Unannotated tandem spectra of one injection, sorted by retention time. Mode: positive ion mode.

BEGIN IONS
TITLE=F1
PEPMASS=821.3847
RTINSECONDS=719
819.749 8
758.729 13
688.448 9
687.446 23
686.437 49
685.443 100
682.165 10
638.855 8
624.916 11
622.828 9
546.821 9
514.870 11
482.838 9
469.912 9
459.227 9
417.914 12
414.115 9
406.970 9
363.925 12
362.942 8
336.927 10
294.944 14
269.053 9
243.944 9
227.960 9
226.950 32
200.954 9
174.954 9
161.106 10
159.099 11
158.963 8
158.159 12
158.104 9
155.163 9
140.961 9
124.049 10
END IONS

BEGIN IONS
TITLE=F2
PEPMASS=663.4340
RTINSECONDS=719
661.536 13
610.887 8
609.780 9
609.431 8
609.389 16
608.393 19
607.394 71
601.396 9
554.352 8
553.344 13
553.312 8
552.329 42
551.686 8
551.329 100
498.279 10
496.836 14
496.264 26
495.268 73
456.833 10
439.210 13
420.889 17
362.937 9
357.157 9
336.916 10
333.967 12
265.963 10
255.944 8
243.938 11
226.953 24
217.930 11
216.926 12
200.954 11
162.938 9
158.964 10
149.017 9
129.991 10
END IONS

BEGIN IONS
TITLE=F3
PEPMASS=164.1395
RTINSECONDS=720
150.124 13
149.120 32
149.083 7
148.113 15
147.102 6
146.104 5
145.969 2
136.849 2
136.111 26
135.105 100
134.096 93
133.097 8
121.091 5
120.079 32
119.074 6
115.051 8
108.079 7
107.074 10
106.069 8
103.051 8
94.081 4
65.051 7
END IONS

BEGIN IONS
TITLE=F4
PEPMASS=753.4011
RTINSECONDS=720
751.630 6
712.396 9
711.380 9
710.361 15
709.380 25
687.455 17
686.512 6
686.438 48
685.435 100
684.531 6
684.406 6
634.855 5
630.710 6
612.860 6
598.816 5
498.922 6
498.887 5
491.928 6
484.838 5
479.102 5
472.906 5
464.907 11
444.895 7
411.898 7
362.926 5
352.889 5
336.930 6
326.898 6
294.943 6
267.124 5
245.142 6
227.952 6
226.954 24
218.930 7
200.952 8
158.963 16
END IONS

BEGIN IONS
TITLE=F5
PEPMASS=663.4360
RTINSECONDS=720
661.558 16
609.404 24
608.395 47
607.390 74
592.196 16
570.855 15
552.330 76
551.330 100
546.853 16
519.358 15
497.275 16
496.283 21
496.261 14
495.264 96
494.394 16
488.891 16
446.903 14
439.194 35
430.905 18
421.914 19
420.915 15
411.252 15
362.936 21
352.904 20
336.927 17
320.956 15
308.899 17
301.210 18
268.942 17
257.934 16
251.126 21
242.928 19
227.955 14
226.954 69
195.098 15
158.965 39
END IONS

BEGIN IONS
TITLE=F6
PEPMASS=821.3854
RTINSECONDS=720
759.539 8
736.883 7
734.821 7
705.454 9
686.876 8
686.429 37
685.432 100
676.876 11
675.806 7
570.869 9
515.894 11
498.900 16
494.261 7
481.158 7
430.947 7
430.911 9
420.888 15
413.888 10
412.852 10
410.828 8
401.958 9
377.179 7
356.874 8
336.923 11
285.115 8
267.146 8
256.957 9
230.930 7
227.961 10
226.951 36
216.917 7
197.974 10
161.106 18
158.965 19
157.097 9
156.163 9
END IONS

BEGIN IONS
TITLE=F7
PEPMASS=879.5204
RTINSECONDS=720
760.884 10
687.460 11
680.823 9
673.836 10
664.349 9
654.852 9
641.844 9
625.851 9
577.919 9
542.825 9
537.917 14
515.906 10
499.919 13
498.904 15
472.902 27
469.933 9
430.909 21
406.957 18
404.911 29
378.916 9
363.922 9
362.932 9
295.107 9
294.943 9
265.964 14
227.961 9
226.952 23
219.929 10
218.110 19
217.106 100
216.929 10
216.123 11
215.134 11
215.117 9
200.952 19
150.129 9
END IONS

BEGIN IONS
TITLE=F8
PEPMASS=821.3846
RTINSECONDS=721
767.840 13
687.440 20
686.448 34
686.310 11
685.442 100
661.399 14
599.431 14
582.893 11
563.109 12
560.825 11
541.881 14
540.893 11
535.194 12
532.876 12
516.000 13
498.955 13
498.895 12
490.447 14
488.871 11
472.898 20
462.877 13
447.898 12
420.898 13
415.964 12
404.925 14
379.890 11
364.921 12
353.907 11
352.914 15
339.050 15
304.981 11
230.934 13
226.954 29
161.106 12
155.150 16
129.986 15
END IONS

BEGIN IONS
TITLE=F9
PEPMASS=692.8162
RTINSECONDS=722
690.577 16
689.469 17
575.564 16
543.829 17
489.874 22
479.879 15
474.950 26
456.867 14
431.916 19
430.909 27
420.897 33
419.858 19
415.960 14
407.946 16
364.932 20
363.933 16
362.920 37
354.893 13
353.900 18
337.933 15
337.030 14
336.927 36
309.033 14
295.943 15
292.924 16
284.947 19
282.965 15
265.984 16
242.935 16
226.957 100
218.918 20
216.923 39
200.955 33
175.039 16
142.975 16
135.003 25
END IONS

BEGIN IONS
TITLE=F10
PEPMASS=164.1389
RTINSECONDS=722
162.129 13
161.125 8
150.128 9
149.119 44
148.113 24
147.105 10
146.100 12
145.091 12
137.111 15
136.109 17
135.105 100
134.097 77
132.082 10
128.832 12
123.087 6
122.063 13
121.088 22
120.083 27
119.072 13
108.075 9
107.073 22
107.055 13
106.064 9
91.053 11
75.920 6
END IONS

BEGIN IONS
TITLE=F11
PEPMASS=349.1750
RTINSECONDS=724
347.246 52
347.212 58
347.153 69
309.058 55
303.156 51
242.053 51
232.055 100
217.076 73
142.951 60
END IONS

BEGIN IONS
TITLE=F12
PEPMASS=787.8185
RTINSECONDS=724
741.910 16
706.817 14
694.888 13
631.563 13
587.825 16
583.754 14
515.879 17
447.908 25
446.911 14
446.895 12
446.884 14
432.906 14
430.923 32
424.090 13
422.861 14
419.300 16
404.930 20
381.301 13
379.917 17
378.833 15
362.929 16
336.936 23
333.965 13
326.900 19
311.924 15
310.935 21
294.946 27
271.124 12
270.987 14
245.951 16
243.941 42
242.927 13
236.931 16
226.954 100
158.966 13
151.979 13
END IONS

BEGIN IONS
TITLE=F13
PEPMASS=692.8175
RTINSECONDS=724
689.396 13
647.477 12
602.853 16
545.433 16
540.892 18
477.354 17
472.917 16
463.293 15
457.349 17
430.913 14
420.920 26
404.910 17
362.933 14
362.773 15
360.835 14
354.902 14
353.104 17
352.902 12
336.932 16
311.287 12
310.908 13
307.943 13
298.909 15
294.936 23
268.939 16
228.955 12
226.986 20
226.955 100
218.921 15
217.925 17
216.923 46
200.955 19
158.962 14
153.056 16
140.959 16
90.975 17
END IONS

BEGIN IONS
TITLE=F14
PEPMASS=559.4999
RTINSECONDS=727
557.449 21
557.304 18
557.262 15
556.848 12
434.977 27
432.204 18
383.131 19
382.956 20
368.899 23
367.891 17
358.888 18
358.157 17
357.341 7
337.870 27
330.894 19
312.857 10
299.744 9
298.909 29
296.905 14
294.933 14
270.979 22
269.128 21
267.013 23
242.885 15
235.132 24
230.930 16
226.953 100
218.916 23
218.079 15
216.927 21
200.974 7
200.951 24
158.966 48
138.084 24
END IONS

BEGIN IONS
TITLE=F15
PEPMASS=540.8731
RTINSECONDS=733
537.549 7
405.923 6
339.141 9
337.161 10
336.928 10
330.891 9
297.170 8
273.910 6
273.139 7
270.978 10
268.962 5
260.890 14
242.932 8
230.931 7
226.954 18
213.935 3
202.989 8
201.955 11
200.953 100
198.951 8
165.053 11
158.965 40
144.933 6
136.004 14
134.998 12
132.966 7
129.987 17
124.971 4
123.069 13
123.043 8
END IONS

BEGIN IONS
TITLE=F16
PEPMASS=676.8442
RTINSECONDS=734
674.555 12
631.435 16
584.594 11
582.882 11
554.381 14
543.503 13
537.179 11
524.834 12
476.883 12
472.941 11
447.906 14
437.192 17
431.919 11
404.906 12
366.896 11
352.908 12
336.967 14
336.928 35
315.206 13
310.935 12
298.915 13
296.261 14
294.933 17
270.980 42
268.944 14
266.974 14
265.965 35
229.002 13
227.955 15
226.951 30
221.967 12
216.923 11
200.954 100
158.964 33
147.008 13
135.000 18
END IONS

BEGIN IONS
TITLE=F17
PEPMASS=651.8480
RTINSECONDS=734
649.422 17
605.453 9
582.882 14
532.870 10
513.416 10
468.205 12
447.910 10
402.270 10
401.934 9
379.918 13
378.917 9
362.915 12
336.921 22
312.129 11
311.125 10
297.279 12
278.188 13
276.196 9
275.119 10
270.989 9
265.967 11
265.743 12
256.970 9
243.942 18
242.922 9
237.101 10
234.166 17
226.952 100
200.953 23
198.830 9
195.060 15
169.056 11
158.964 13
129.988 13
106.954 11
90.978 10
END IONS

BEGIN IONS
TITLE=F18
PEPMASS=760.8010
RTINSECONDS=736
690.803 17
561.851 19
526.841 18
505.362 15
503.882 15
497.136 20
491.085 15
482.868 18
482.479 15
481.234 16
474.885 17
447.896 18
431.918 20
430.914 25
422.890 20
420.884 35
404.932 15
381.298 16
362.923 40
354.890 29
352.894 43
336.918 53
302.988 18
294.932 25
286.905 20
270.975 20
267.970 15
265.966 20
226.954 100
218.920 38
217.113 17
211.097 15
200.952 35
173.077 17
158.962 27
135.000 21
END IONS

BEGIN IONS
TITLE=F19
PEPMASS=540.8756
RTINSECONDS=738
539.282 6
539.161 7
538.579 8
516.919 12
464.236 9
399.255 6
378.055 3
366.905 8
363.285 9
353.198 10
341.161 9
339.154 9
336.914 4
287.113 8
270.978 8
269.940 6
267.148 10
265.972 7
265.100 7
244.191 5
243.948 7
226.954 18
223.960 10
221.969 9
202.086 6
200.952 100
174.939 8
158.963 25
147.120 8
135.914 5
135.001 10
132.986 12
132.968 11
END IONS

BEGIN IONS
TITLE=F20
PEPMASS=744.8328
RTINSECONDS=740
719.876 13
718.866 14
701.398 13
634.863 13
627.917 14
610.901 17
608.879 29
582.889 13
541.885 16
540.888 21
515.884 13
478.769 14
475.938 16
474.939 26
473.912 13
472.905 100
469.925 36
459.382 13
432.923 14
431.917 13
430.915 16
406.964 15
404.915 56
401.938 13
362.930 45
337.949 14
336.928 30
294.937 28
268.967 16
268.938 18
265.967 27
261.107 13
242.921 15
226.952 88
200.953 16
158.971 17
END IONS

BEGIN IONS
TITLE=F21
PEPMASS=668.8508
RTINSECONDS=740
666.693 11
634.869 22
604.002 12
600.930 9
600.374 11
590.810 15
589.921 13
574.878 11
540.901 13
500.897 12
499.904 10
498.894 22
464.893 12
445.343 10
434.515 9
430.915 36
396.917 9
394.880 9
381.309 13
364.934 12
363.931 17
362.926 41
336.918 10
310.888 9
309.111 12
279.147 10
270.984 13
258.899 13
242.915 12
228.953 10
227.963 14
226.952 100
200.951 12
176.970 13
159.971 9
158.968 15
END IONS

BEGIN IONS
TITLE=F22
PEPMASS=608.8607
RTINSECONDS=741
606.437 13
583.895 23
576.881 15
573.831 22
514.905 13
482.152 16
475.129 17
472.907 28
408.196 14
407.282 14
406.957 13
406.901 15
405.928 16
404.920 53
399.874 19
398.884 17
362.929 35
360.988 12
341.170 18
339.020 21
337.987 14
337.933 38
336.926 87
334.943 13
330.174 13
310.170 15
294.938 42
270.977 38
266.964 12
265.962 19
249.942 12
227.961 14
226.951 17
201.966 19
200.953 100
158.968 27
END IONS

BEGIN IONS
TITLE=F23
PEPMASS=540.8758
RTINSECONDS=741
539.326 10
521.286 14
475.398 15
475.289 10
437.246 10
430.910 11
407.290 15
401.308 13
353.199 13
340.370 8
336.922 13
299.197 12
294.936 5
289.090 15
272.909 12
270.982 17
265.967 11
264.133 16
263.160 17
252.877 15
246.043 13
230.921 10
226.955 36
211.945 6
202.954 16
201.177 5
201.019 7
200.953 100
158.963 13
139.075 15
135.021 15
135.004 22
132.991 12
129.986 15
END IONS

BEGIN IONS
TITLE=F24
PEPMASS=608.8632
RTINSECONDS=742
607.261 13
606.869 20
606.438 14
606.385 41
582.887 18
582.771 16
572.850 20
567.451 16
504.795 16
476.874 16
472.910 13
430.915 34
430.097 16
407.970 20
407.941 18
404.914 98
393.307 19
372.970 17
362.927 22
339.042 20
338.958 13
337.932 18
336.928 92
294.947 13
270.992 20
268.976 23
266.969 25
265.961 31
263.173 25
257.717 16
226.952 22
216.917 19
200.953 100
159.969 25
158.970 22
135.023 21
END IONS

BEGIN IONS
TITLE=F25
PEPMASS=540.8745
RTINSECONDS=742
539.358 11
539.252 11
538.587 12
477.322 8
475.315 18
388.840 10
347.278 20
339.152 14
336.933 20
311.925 16
295.142 5
289.199 13
279.155 18
274.275 16
270.969 14
267.004 5
265.957 9
249.983 13
243.941 12
239.963 13
227.949 16
226.952 26
223.095 12
217.119 14
214.972 14
211.031 14
200.951 100
181.083 12
175.959 9
175.036 16
158.965 20
135.001 19
132.986 19
130.998 16
129.986 14
END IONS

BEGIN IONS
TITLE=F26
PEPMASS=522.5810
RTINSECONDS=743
520.312 67
519.858 56
519.209 26
463.270 41
457.313 41
455.311 36
357.014 26
334.240 58
308.994 43
298.124 31
291.148 30
284.175 52
277.077 58
265.101 25
263.180 51
252.874 30
226.955 100
200.952 100
197.077 62
181.946 47
164.938 43
160.004 42
135.007 64
129.988 37
END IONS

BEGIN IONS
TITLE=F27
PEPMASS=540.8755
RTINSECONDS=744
539.334 14
537.367 11
492.559 12
477.078 12
407.266 10
395.191 10
387.126 15
381.291 11
366.190 8
336.934 27
311.222 13
285.854 13
278.181 13
273.109 11
271.979 11
268.964 11
268.935 13
266.996 13
265.963 30
263.125 14
260.060 9
255.027 11
243.936 16
237.107 11
236.131 17
227.958 12
226.951 29
202.958 13
200.954 100
200.923 11
174.957 9
158.968 14
148.003 12
142.152 13
135.005 42
129.997 18
END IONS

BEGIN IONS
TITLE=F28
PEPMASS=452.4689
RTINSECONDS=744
387.150 55
385.175 64
382.302 64
379.187 42
371.162 100
351.145 44
347.184 40
330.977 47
320.998 62
318.206 73
298.319 63
256.261 89
243.031 42
242.283 59
228.231 59
201.197 60
200.201 78
158.967 68
121.061 70
96.089 41
END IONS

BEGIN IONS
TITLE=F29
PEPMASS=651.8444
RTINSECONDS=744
649.438 21
648.582 18
634.834 15
522.815 18
509.324 14
463.166 21
446.916 24
434.877 16
430.951 15
430.921 25
422.884 21
422.851 19
404.930 18
401.922 15
399.261 21
394.885 18
383.147 22
378.916 15
336.928 15
330.126 18
326.898 21
311.012 15
310.926 20
294.938 16
291.192 19
273.145 17
270.987 18
265.963 15
244.923 18
243.945 38
242.920 42
226.951 100
200.954 18
158.964 54
129.993 25
107.970 21
END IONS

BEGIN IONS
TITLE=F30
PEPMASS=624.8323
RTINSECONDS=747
622.450 11
622.405 10
622.345 9
502.863 10
474.874 14
451.264 20
436.917 18
434.910 16
424.899 11
421.224 13
421.068 14
407.101 12
362.916 19
354.891 33
352.906 16
338.924 11
337.928 19
337.252 12
336.935 17
333.069 14
294.950 10
284.913 9
267.159 18
266.135 13
265.973 21
228.956 12
227.956 15
226.949 100
218.921 15
217.040 11
216.927 56
201.954 13
200.954 29
158.965 51
132.984 15
129.983 17
END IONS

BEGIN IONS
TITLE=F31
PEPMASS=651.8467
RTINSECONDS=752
649.434 14
648.900 12
525.352 12
519.271 13
443.803 20
437.882 13
430.903 17
426.853 15
400.832 11
399.873 16
362.927 24
347.885 12
336.937 18
326.904 15
323.176 15
315.032 13
311.931 13
294.935 12
294.222 14
294.150 11
285.100 11
265.973 15
263.127 12
243.940 27
242.929 11
239.127 11
228.953 12
226.953 100
214.954 14
200.951 12
197.977 13
175.953 11
174.954 15
158.965 14
129.992 11
90.977 13
END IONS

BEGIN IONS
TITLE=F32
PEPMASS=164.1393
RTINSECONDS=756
162.125 8
149.119 31
148.134 6
148.112 27
137.140 3
136.108 21
135.103 100
134.096 78
133.097 4
132.077 8
122.088 6
121.088 14
120.081 21
118.069 11
117.070 6
110.059 7
109.074 6
106.061 7
106.046 6
104.049 6
END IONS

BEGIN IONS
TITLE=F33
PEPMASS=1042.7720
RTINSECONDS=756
904.988 15
839.844 17
838.830 15
796.342 14
775.493 14
770.844 22
757.854 15
704.084 15
703.896 16
702.861 44
647.583 14
635.879 16
634.870 46
566.891 33
555.289 16
499.906 16
498.905 48
459.549 22
443.912 15
433.926 13
430.912 60
419.350 17
363.928 17
362.934 24
350.969 18
299.127 15
295.031 20
283.986 15
271.132 27
266.973 16
243.937 16
242.931 16
233.082 16
226.953 100
216.922 15
158.965 15
END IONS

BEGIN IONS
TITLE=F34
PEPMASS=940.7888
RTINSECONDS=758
906.821 14
884.955 10
876.851 12
874.878 13
869.183 18
868.110 12
841.825 11
804.852 20
802.802 11
772.858 13
737.163 12
669.065 12
636.876 11
634.889 11
605.917 18
604.894 12
600.862 14
600.814 11
561.186 14
540.888 13
532.869 11
531.492 14
499.922 11
498.896 22
469.919 15
449.891 12
437.191 10
430.905 41
381.294 14
362.923 12
311.011 19
294.934 11
277.136 16
265.963 18
226.952 100
200.951 14
END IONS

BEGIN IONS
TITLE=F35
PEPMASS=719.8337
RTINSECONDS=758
717.642 14
717.519 18
717.385 16
669.179 18
655.835 13
653.513 15
643.412 17
608.924 17
608.889 14
604.840 17
585.921 15
584.746 16
566.891 13
539.931 17
527.883 19
498.907 17
471.953 13
459.899 20
448.984 24
447.900 74
446.888 30
434.769 18
431.927 15
430.910 30
380.954 19
379.913 25
378.935 22
378.898 29
363.931 19
362.920 29
310.906 31
294.943 16
270.969 18
243.940 14
226.954 100
158.963 18
END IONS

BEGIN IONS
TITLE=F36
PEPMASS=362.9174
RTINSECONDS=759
361.228 14
344.249 6
336.231 14
303.150 14
282.274 19
242.053 17
240.056 18
232.056 24
230.055 13
226.993 6
226.949 16
216.038 18
193.010 13
186.885 17
179.142 16
159.968 16
158.965 100
123.040 15
90.974 32
END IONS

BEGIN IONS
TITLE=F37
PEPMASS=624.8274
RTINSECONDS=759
622.537 13
602.046 12
584.528 11
570.857 11
559.352 18
551.846 16
543.129 10
528.320 12
478.168 12
472.886 13
435.876 11
434.908 13
430.914 18
388.881 11
366.894 15
362.928 16
355.089 14
355.040 17
352.921 14
336.924 18
294.930 17
285.941 10
285.026 16
284.905 22
268.947 12
265.962 12
230.932 13
226.952 100
218.920 14
216.922 34
208.062 19
207.099 11
200.946 28
197.985 18
158.964 57
135.002 14
END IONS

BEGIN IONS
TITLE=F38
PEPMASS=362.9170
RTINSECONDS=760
351.160 16
336.215 19
275.195 10
242.059 19
240.055 22
232.059 33
231.069 21
230.056 16
226.944 31
212.053 25
211.019 20
192.171 14
191.017 19
158.965 100
133.099 16
125.098 9
124.089 15
90.975 48
END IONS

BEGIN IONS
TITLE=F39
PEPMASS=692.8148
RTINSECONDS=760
690.558 15
689.492 13
638.848 13
610.851 16
557.268 17
502.864 17
491.134 18
479.350 14
472.899 29
464.890 13
462.880 22
434.881 14
430.928 16
422.876 13
420.884 17
404.922 23
362.918 44
354.892 15
352.896 26
337.928 13
336.927 12
333.960 17
297.028 17
284.902 14
282.894 16
277.206 14
270.976 17
265.956 17
242.932 13
227.952 15
226.952 100
218.932 17
200.952 14
169.084 16
158.962 14
134.999 17
END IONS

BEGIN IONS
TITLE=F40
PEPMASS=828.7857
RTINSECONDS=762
738.806 15
693.819 16
692.827 21
691.153 17
630.099 19
626.871 13
625.830 17
624.860 26
608.883 19
559.066 15
558.859 18
557.882 13
515.925 15
498.907 33
492.872 14
490.894 17
489.920 15
488.869 18
469.919 15
469.315 13
447.913 14
432.932 16
430.914 28
420.888 36
419.974 24
405.917 14
397.278 20
362.925 32
354.070 18
328.205 14
294.936 15
270.962 13
265.956 27
228.956 22
226.950 100
158.964 23
END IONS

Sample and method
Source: Acropora yongei
Mass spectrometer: maXis
Study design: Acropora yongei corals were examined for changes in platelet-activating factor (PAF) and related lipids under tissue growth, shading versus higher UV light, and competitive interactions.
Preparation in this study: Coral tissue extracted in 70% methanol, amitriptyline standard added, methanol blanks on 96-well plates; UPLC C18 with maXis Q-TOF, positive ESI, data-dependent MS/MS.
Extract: 70% methanol
Method: C18 UPLC, positive ESI, maXis Q-TOF
Material: coral tissue extract
Study: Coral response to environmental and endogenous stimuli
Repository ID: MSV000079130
